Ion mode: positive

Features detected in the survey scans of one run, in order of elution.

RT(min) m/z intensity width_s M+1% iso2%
7.25 101.070 2.7e1 9 - -
7.26 154.965 6.9e1 112 - -
7.26 156.990 2.7e1 4 - -
7.26 155.968 2.6e1 5 - -
7.26 102.090 2.6e1 23 - -
7.27 114.959 3.9e1 5 - -
7.27 135.928 2.5e1 10 - -
7.28 125.964 7.0e1 149 - -
7.29 113.965 6.1e1 4 - -
7.31 226.175 6.5e1 6 - -
7.32 141.983 3.1e1 5 - -
7.32 128.952 3.0e1 6 - -
7.34 142.987 4.4e1 14 - -
7.34 102.506 2.4e1 28 - -
7.35 141.957 5.4e1 8 - -
7.35 187.925 3.5e1 4 - -
7.37 126.963 2.8e1 22 - -
7.37 114.955 3.8e1 9 - -
7.39 116.960 2.9e1 4 - -
7.40 102.009 2.4e1 13 - -
7.42 100.958 4.0e1 26 - -
7.42 187.923 3.1e1 22 29 -
7.42 391.277 2.8e1 4 - -
7.42 186.974 7.0e1 4 - -
7.42 128.949 2.6e1 6 - -
7.43 182.962 5.0e1 5 - -
7.43 102.092 2.8e1 5 - -
7.44 135.970 2.8e1 28 - -
7.45 119.956 3.1e1 11 - -
7.45 116.967 2.5e1 3 - -
7.46 221.172 7.0e1 5 - -
7.46 243.882 2.5e1 4 - -
7.47 277.235 9.8e1 4 - -
7.47 139.982 6.3e1 5 - -
7.48 130.967 2.4e1 11 - -
7.48 141.955 4.6e1 5 - -
7.48 156.990 2.8e1 14 - -
7.48 153.956 2.3e1 14 - -
7.50 140.993 7.8e1 6 - -
7.51 284.956 5.4e1 6 - -
